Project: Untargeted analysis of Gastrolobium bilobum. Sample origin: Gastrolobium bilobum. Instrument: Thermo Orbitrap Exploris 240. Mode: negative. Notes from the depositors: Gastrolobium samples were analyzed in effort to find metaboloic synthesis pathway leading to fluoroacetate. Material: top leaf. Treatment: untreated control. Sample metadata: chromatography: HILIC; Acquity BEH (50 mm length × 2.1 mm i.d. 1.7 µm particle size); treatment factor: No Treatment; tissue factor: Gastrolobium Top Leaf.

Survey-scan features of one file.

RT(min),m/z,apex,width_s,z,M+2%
1.05,367.0883,5.6e5,7,-,-
1.05,180.8129,3.0e5,4,-,-
1.05,197.0067,2.9e5,5,-,-
1.05,430.9869,2.7e5,3,-,-
1.05,56.7495,1.2e5,1,-,-
1.06,178.8152,5.8e5,6,-,-
1.06,670.1343,3.1e5,3,-,-
1.06,393.0311,2.1e5,1,-,-
1.06,428.0320,1.8e5,2,-,-
1.06,60.9931,1.7e5,2,-,-
1.06,367.0528,1.5e5,2,-,-
1.06,245.0070,3.5e5,3,-,-
1.06,189.0040,3.1e5,5,-,-
1.06,386.0727,1.3e5,1,-,-
1.06,176.8173,4.1e5,4,-,-
1.06,115.0038,3.0e5,4,-,-
1.06,368.0440,2.6e5,5,-,-
1.06,101.0130,1.5e5,3,-,-
1.07,193.0239,2.2e5,5,-,-
1.07,405.0062,1.9e5,7,-,-
1.07,401.0574,1.6e5,1,-,-
1.07,321.0464,3.3e5,3,-,-
1.07,86.0328,1.6e5,3,-,-
1.07,410.0214,4.5e5,3,-,-
1.07,250.0027,3.1e5,7,-,-
1.07,163.0248,2.3e5,8,-,-
1.07,337.0191,1.5e5,1,-,-
1.07,101.0244,5.5e5,3,-,-
1.08,386.0547,1.8e5,1,-,-
1.08,393.0311,1.7e5,1,-,-
1.08,91.2599,1.3e5,1,-,-
1.08,339.0930,1.9e5,2,-,-
1.08,521.0420,1.7e5,3,-,-
1.08,86.7572,1.2e5,1,-,-
1.08,348.0150,1.6e5,3,-,-
1.08,339.1047,1.5e5,2,-,-
1.08,159.0299,1.1e5,1,-,-
1.09,144.0020,5.2e5,3,-,-
1.09,275.0409,2.2e5,2,-,-
1.09,134.0473,1.3e5,2,-,-
1.09,336.9990,4.8e5,3,-,-
1.09,174.0076,1.0e5,2,-,-
1.09,113.9915,1.2e5,2,-,-
1.09,68.0016,1.2e5,2,-,-
1.09,204.0853,7.2e4,2,-,-
1.09,177.0404,1.8e5,3,-,-
1.10,382.0627,3.9e5,3,-,-
1.10,375.0156,2.4e5,3,-,-
1.10,357.0049,5.0e5,3,-,-
1.10,100.0121,4.6e5,2,-,-
1.10,322.1144,3.3e5,2,-,-
1.10,228.9866,9.2e4,1,-,-
1.10,223.0459,3.8e5,3,-,-
1.10,236.0413,2.4e5,9,-,-
1.11,211.0937,1.2e5,2,-,-
1.11,102.0197,1.2e5,3,-,-
1.11,190.0357,3.9e5,6,-,-
1.11,296.9815,1.4e5,4,-,-
1.11,294.0283,8.1e4,2,-,-
1.11,87.0088,7.8e4,4,-,-
1.11,244.9854,7.0e4,2,-,-
1.11,99.0045,6.8e4,2,-,-
1.11,492.3137,6.7e4,1,-,-
1.11,267.0359,7.0e4,1,-,-
1.11,263.0408,3.1e5,2,-,-
1.11,172.9996,1.5e5,1,-,-
1.11,184.0747,6.8e4,1,-,-
1.12,66.0098,8.9e4,3,-,-
1.12,311.1686,7.5e4,4,-,-
1.12,335.0985,1.9e5,3,-,-
1.12,433.2078,8.9e4,2,-,-
1.13,161.0820,1.6e5,2,-,-
1.13,68.9958,7.9e4,2,-,-
1.13,365.0735,6.2e4,1,-,-
1.13,292.0311,2.1e5,2,-,-
1.13,383.0805,1.5e5,2,-,-
1.13,335.0624,6.3e4,1,-,-
1.13,293.0513,1.9e5,2,-,-
1.13,280.0311,1.8e5,7,-,-
1.13,242.0672,1.3e5,3,-,-
1.13,304.0288,1.2e5,5,-,-
1.13,367.0883,1.2e5,2,-,-
1.13,168.9894,5.7e4,1,-,-
1.14,287.1501,4.3e5,2,1,-
1.14,353.1089,4.1e5,3,1,-
1.14,337.0778,1.5e5,1,-,-
1.14,321.0465,9.1e4,2,-,-
1.14,204.0855,8.6e4,6,-,-
1.14,452.2140,6.9e4,1,-,-
1.14,191.0562,6.6e4,2,-,-
1.14,554.9968,1.5e5,3,-,-
1.14,405.0063,1.2e5,2,-,-
1.14,197.0067,7.4e4,2,-,-
1.14,272.9436,1.5e5,2,-,-
1.14,434.0941,1.4e5,2,-,-
1.14,176.0645,7.8e4,4,-,-
1.14,323.0621,5.6e4,1,-,-
1.14,270.9460,1.3e5,2,-,-
1.14,435.0894,7.2e4,3,-,-
1.14,178.8152,7.1e4,2,-,-
1.15,351.0571,2.0e5,3,-,-
1.15,250.0028,1.6e5,5,-,-
1.15,309.0463,1.2e5,4,-,-
1.15,337.0189,1.1e5,6,-,-
1.15,228.0837,8.1e4,3,-,-
1.15,146.0347,6.8e4,2,-,-
1.15,330.0831,2.5e5,4,-,-
1.15,331.9479,1.2e5,4,-,-
1.15,324.9865,9.5e4,3,-,-
1.15,100.0040,9.4e4,6,-,-
1.15,403.0999,7.3e4,2,-,-
1.15,418.0826,2.2e5,4,-,-
1.15,128.9596,1.4e5,11,-,-
1.15,419.1315,7.5e4,1,-,-
1.15,230.9980,1.3e5,2,-,-
1.15,238.0092,1.2e5,3,-,-
1.15,233.9298,1.1e5,8,-,-
1.15,400.9450,2.5e5,2,-,-
1.15,245.0668,2.1e5,3,-,-
1.15,347.0728,1.1e5,3,-,-
1.15,111.0200,8.8e4,2,-,-
1.15,290.0620,7.8e4,2,-,-
1.16,100.9336,2.5e5,6,-,-
1.16,173.9261,1.7e5,10,-,-
1.16,159.0300,8.7e4,2,-,-
1.16,308.9842,6.5e4,2,-,-
1.16,358.0587,2.5e5,3,-,-
1.16,150.0489,7.3e4,2,-,-
1.16,311.0498,4.2e5,2,-,-
1.16,144.9235,2.7e5,7,-,-
1.16,340.9214,1.5e5,4,-,-
1.16,360.9982,1.1e5,3,-,-
1.16,129.9364,1.0e5,5,-,-
1.16,231.9392,7.3e4,5,-,-
1.16,551.1772,6.2e4,1,-,-
1.16,327.0236,1.9e5,2,-,-
1.16,487.1317,1.8e5,2,-,-
1.16,200.0565,1.1e5,2,-,-
1.16,405.1518,6.9e4,1,-,-
1.17,342.9870,3.9e5,3,1,-
1.17,237.0331,8.4e4,2,-,-
1.17,302.0452,7.0e4,1,-,-
1.17,257.0230,6.9e4,3,-,-
1.17,407.0520,3.8e5,3,-,-
1.17,388.9926,2.0e5,2,-,-
1.17,317.0878,1.8e5,3,-,-
1.17,282.0394,1.8e5,3,-,-
1.17,337.0777,8.5e4,1,-,-
1.17,392.1395,7.6e4,2,-,-
1.17,436.8749,8.6e4,5,-,-
1.17,88.0040,8.6e4,8,-,-
1.17,63.5043,6.6e4,6,-,-
1.17,168.9893,6.2e4,1,-,-
1.17,379.0369,5.8e4,2,-,-
1.18,325.0777,5.0e5,4,-,-
1.18,383.9903,1.8e5,3,-,-
1.18,68.9958,1.0e5,3,-,-
1.18,129.9758,9.1e4,4,-,-
1.18,301.0927,7.3e4,2,-,-
1.18,391.1361,3.9e5,2,-,-
1.18,85.0295,3.5e5,4,-,-
1.18,377.1204,1.7e5,2,-,-
1.18,333.0940,1.2e5,3,-,-
1.18,147.0663,4.3e5,4,-,-
1.18,347.0982,2.4e5,3,-,-
1.18,321.0827,1.5e5,3,-,-
1.18,307.9347,1.2e5,3,-,-
1.18,66.0098,8.4e4,1,-,-
1.18,231.9240,7.6e4,6,-,-
1.18,244.9854,7.3e4,3,-,-
1.18,408.0552,6.1e4,2,-,-
1.19,291.9475,7.0e4,3,-,-
1.19,325.1140,2.4e5,3,-,-
1.19,155.8742,1.9e5,9,-,-
1.19,302.0452,6.0e4,1,-,-
1.19,227.0530,6.2e5,1,-,-
1.19,221.0456,1.4e5,2,-,-
1.19,133.0507,1.2e5,4,-,-
1.19,131.0350,1.1e5,4,-,-
1.19,311.1686,6.1e4,7,-,-
1.19,479.1192,6.3e4,1,-,-
1.19,262.9053,5.7e4,2,-,-
1.20,272.0260,4.3e5,6,-,-
1.20,185.0222,1.2e5,2,-,-
1.20,245.0070,1.3e5,5,-,-
1.20,326.0808,8.3e4,2,-,-
1.20,288.0054,5.4e4,3,-,-
1.20,342.1041,2.3e5,2,-,-
1.20,329.0822,1.5e5,2,-,-
1.20,212.0412,1.3e5,3,-,-
1.20,191.0561,5.7e4,6,-,-
1.20,189.9315,1.2e5,11,-,-
1.21,84.0090,4.6e5,2,-,-
1.21,254.0293,1.8e5,6,-,-
1.21,323.0235,1.2e5,8,-,-
1.21,314.0519,1.1e5,3,-,-
1.21,68.9958,9.4e4,1,-,-
1.21,175.0134,6.1e4,3,-,-
1.21,187.0191,5.8e4,1,-,-
1.21,157.8719,1.2e5,9,-,-
